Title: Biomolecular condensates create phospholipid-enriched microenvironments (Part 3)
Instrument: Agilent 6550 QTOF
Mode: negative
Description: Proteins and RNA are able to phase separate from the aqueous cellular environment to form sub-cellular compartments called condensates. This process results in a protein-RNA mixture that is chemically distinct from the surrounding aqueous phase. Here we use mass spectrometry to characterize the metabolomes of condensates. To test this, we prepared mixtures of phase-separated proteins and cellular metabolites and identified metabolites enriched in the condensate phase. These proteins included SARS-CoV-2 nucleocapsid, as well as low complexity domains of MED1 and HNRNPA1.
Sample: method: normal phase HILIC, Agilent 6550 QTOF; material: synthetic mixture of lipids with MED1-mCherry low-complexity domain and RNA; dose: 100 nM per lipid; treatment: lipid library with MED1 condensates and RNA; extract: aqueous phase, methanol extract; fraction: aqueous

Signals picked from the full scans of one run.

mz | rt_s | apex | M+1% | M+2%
1094.928 | 18 | 4.2e3 | - | -
194.988 | 21 | 2.3e3 | - | -
823.993 | 26 | 2.7e3 | - | -
641.087 | 37 | 3.5e4 | - | -
126.905 | 37 | 3.3e4 | - | -
372.033 | 37 | 3.3e4 | - | -
171.068 | 37 | 3.2e4 | - | -
99.009 | 37 | 3.1e4 | - | -
170.993 | 37 | 3.1e4 | - | -
100.934 | 38 | 2.6e4 | - | -
199.170 | 39 | 3.2e4 | - | -
223.134 | 40 | 3.6e4 | - | -
277.180 | 41 | 3.2e4 | - | -
226.995 | 41 | 2.7e4 | - | -
171.139 | 42 | 3.0e4 | - | -
192.991 | 42 | 2.9e4 | - | -
180.990 | 42 | 2.6e4 | - | -
220.989 | 43 | 3.2e4 | - | -
157.123 | 44 | 3.5e4 | - | -
276.998 | 44 | 3.1e4 | - | -
352.216 | 45 | 3.2e4 | - | -
352.045 | 45 | 3.0e4 | - | -
272.064 | 45 | 3.0e4 | - | -
159.066 | 45 | 2.9e4 | - | -
373.014 | 46 | 3.6e4 | - | -
244.990 | 46 | 2.9e4 | - | -
142.996 | 46 | 2.7e4 | - | -
919.227 | 47 | 3.1e4 | - | -
621.130 | 48 | 3.5e4 | - | -
490.280 | 61 | 3.0e4 | - | -
665.390 | 62 | 3.3e4 | - | -
396.146 | 67 | 3.3e4 | - | -
283.945 | 68 | 3.6e4 | - | -
625.240 | 68 | 3.4e4 | - | -
410.161 | 69 | 2.9e4 | - | -
211.028 | 70 | 2.5e4 | - | -
146.986 | 70 | 2.4e4 | - | -
245.987 | 70 | 2.2e4 | - | -
420.035 | 70 | 2.2e4 | - | -
194.990 | 71 | 3.1e4 | - | -
425.046 | 71 | 2.8e4 | - | -
244.991 | 71 | 1.9e4 | - | -
181.018 | 71 | 1.6e4 | - | -
130.993 | 72 | 2.8e4 | - | -
199.027 | 72 | 2.7e4 | - | -
180.033 | 72 | 2.5e4 | - | -
213.043 | 72 | 2.3e4 | - | -
199.061 | 72 | 1.8e4 | - | -
259.003 | 72 | 1.6e4 | - | -
185.014 | 73 | 3.5e4 | - | -
433.073 | 73 | 3.4e4 | - | -
218.986 | 73 | 3.3e4 | - | -
136.993 | 73 | 3.1e4 | - | -
475.066 | 73 | 3.0e4 | - | -
155.071 | 73 | 2.9e4 | - | -
475.123 | 73 | 2.8e4 | - | -
447.092 | 73 | 2.7e4 | - | -
448.064 | 73 | 2.7e4 | - | -
373.012 | 73 | 1.5e4 | - | -
195.032 | 73 | 1.5e4 | - | -
444.092 | 74 | 2.2e4 | - | -
472.124 | 74 | 1.5e4 | - | -
376.059 | 75 | 3.6e4 | - | -
621.129 | 75 | 3.1e4 | - | -
340.045 | 75 | 2.8e4 | - | -
658.063 | 75 | 2.7e4 | - | -
340.005 | 75 | 2.5e4 | - | -
639.090 | 75 | 2.4e4 | - | -
218.965 | 75 | 2.3e4 | - | -
162.020 | 75 | 2.2e4 | - | -
347.006 | 75 | 1.9e4 | - | -
267.014 | 75 | 1.9e4 | - | -
252.016 | 75 | 1.8e4 | - | -
436.965 | 75 | 1.7e4 | - | -
358.054 | 75 | 1.7e4 | - | -
358.020 | 75 | 1.5e4 | - | -
191.000 | 75 | 1.5e4 | - | -
235.954 | 75 | 1.3e4 | - | -
155.866 | 76 | 3.0e4 | - | -
132.900 | 76 | 1.8e4 | - | -
248.020 | 76 | 1.7e4 | - | -
116.929 | 76 | 1.6e4 | - | -
206.011 | 77 | 2.8e4 | - | -
765.370 | 77 | 2.1e4 | - | -
737.328 | 78 | 2.3e4 | - | -
356.172 | 78 | 2.2e4 | - | -
636.275 | 78 | 2.1e4 | - | -
415.208 | 78 | 1.8e4 | - | -
371.178 | 78 | 1.5e4 | - | -
818.487 | 79 | 3.4e4 | 53 | -
183.003 | 79 | 3.0e4 | - | -
273.073 | 79 | 2.9e4 | - | -
658.237 | 79 | 1.8e4 | - | -
310.174 | 79 | 1.3e4 | - | -
724.974 | 80 | 3.5e4 | - | -
289.264 | 81 | 1.5e4 | - | -
596.333 | 83 | 3.6e4 | - | -
564.344 | 83 | 3.5e4 | - | -
481.222 | 83 | 2.2e4 | - | -
250.146 | 83 | 1.9e4 | - | -
588.255 | 83 | 1.8e4 | - | -
572.261 | 83 | 1.8e4 | - | -
207.139 | 84 | 2.8e4 | - | -
334.001 | 85 | 3.3e4 | - | -
860.534 | 85 | 3.2e4 | 52 | -
530.250 | 85 | 2.6e4 | - | -
339.142 | 85 | 2.6e4 | - | -
546.252 | 85 | 1.8e4 | - | -
686.420 | 87 | 2.4e4 | - | -
700.435 | 87 | 2.0e4 | - | -
355.061 | 88 | 2.7e4 | - | -
303.992 | 88 | 2.6e4 | - | -
535.247 | 88 | 2.4e4 | - | -
362.172 | 88 | 2.3e4 | - | -
415.008 | 88 | 2.2e4 | - | -
365.246 | 88 | 2.0e4 | - | -
193.087 | 88 | 1.5e4 | - | -
271.228 | 89 | 3.6e4 | - | -
157.124 | 89 | 3.2e4 | - | -
341.161 | 89 | 3.1e4 | - | -
551.241 | 89 | 2.3e4 | - | -
355.285 | 89 | 1.8e4 | - | -
239.059 | 89 | 1.8e4 | - | -
442.211 | 89 | 1.3e4 | - | -
448.173 | 90 | 3.3e4 | 44 | -
343.133 | 90 | 2.4e4 | - | -
386.284 | 90 | 2.1e4 | - | -
488.236 | 90 | 1.9e4 | - | -
327.141 | 90 | 1.7e4 | - | -
354.010 | 90 | 1.6e4 | - | -
351.045 | 91 | 3.1e4 | - | -
313.238 | 91 | 3.0e4 | - | -
329.037 | 91 | 2.4e4 | - | -
341.270 | 91 | 2.3e4 | - | -
621.129 | 91 | 2.1e4 | - | -
327.180 | 91 | 1.6e4 | - | -
487.231 | 91 | 1.6e4 | - | -
182.985 | 91 | 1.3e4 | - | -
418.272 | 91 | 1.3e4 | - | -
209.155 | 92 | 3.0e4 | - | -
349.209 | 92 | 2.3e4 | - | -
285.207 | 92 | 2.3e4 | - | -
351.224 | 92 | 2.1e4 | - | -
351.179 | 92 | 1.9e4 | - | -
241.144 | 92 | 1.9e4 | - | -
237.150 | 92 | 1.7e4 | - | -
273.129 | 92 | 1.6e4 | - | -
116.929 | 92 | 1.5e4 | - | -
310.105 | 92 | 1.3e4 | - | -
201.995 | 92 | 1.3e4 | - | -
431.220 | 93 | 3.4e4 | - | -
420.287 | 93 | 3.2e4 | - | -
402.277 | 93 | 2.5e4 | - | -
223.134 | 93 | 2.2e4 | - | -
194.991 | 93 | 2.0e4 | - | -
219.102 | 93 | 1.9e4 | - | -
118.993 | 93 | 1.9e4 | - | -
270.208 | 93 | 1.9e4 | - | -
365.015 | 93 | 1.9e4 | - | -
327.254 | 93 | 1.6e4 | - | -
422.291 | 93 | 1.5e4 | - | -
192.991 | 93 | 1.5e4 | - | -
365.198 | 93 | 1.4e4 | - | -
253.075 | 93 | 1.4e4 | - | -
185.013 | 93 | 1.4e4 | - | -
308.185 | 94 | 2.6e4 | - | -
286.997 | 94 | 2.2e4 | - | -
134.995 | 94 | 2.2e4 | - | -
288.007 | 94 | 2.0e4 | - | -
369.182 | 94 | 1.9e4 | - | -
130.993 | 94 | 1.7e4 | - | -
162.020 | 94 | 1.5e4 | - | -
349.141 | 94 | 1.5e4 | - | -
433.218 | 94 | 1.3e4 | - | -
140.987 | 94 | 1.2e4 | - | -
320.953 | 95 | 2.4e4 | - | -
132.955 | 95 | 1.9e4 | - | -
347.007 | 95 | 1.7e4 | - | -
202.990 | 95 | 1.5e4 | - | -
225.043 | 95 | 1.5e4 | - | -
137.892 | 95 | 1.4e4 | - | -
267.016 | 95 | 1.4e4 | - | -
294.985 | 95 | 1.3e4 | - | -
225.009 | 95 | 1.2e4 | - | -
441.010 | 95 | 1.2e4 | - | -
438.030 | 96 | 3.4e4 | - | -
289.168 | 96 | 2.7e4 | - | -
298.033 | 96 | 2.3e4 | - | -
171.067 | 96 | 2.2e4 | - | -
440.026 | 96 | 2.2e4 | - | -
273.095 | 96 | 2.1e4 | - | -
316.040 | 96 | 1.8e4 | - | -
658.063 | 96 | 1.7e4 | - | -
132.900 | 96 | 1.7e4 | - | -
428.001 | 96 | 1.5e4 | - | -
255.087 | 96 | 1.5e4 | - | -
777.373 | 96 | 1.5e4 | - | -
401.172 | 96 | 1.4e4 | - | -
399.172 | 96 | 1.3e4 | - | -
197.048 | 96 | 1.2e4 | - | -
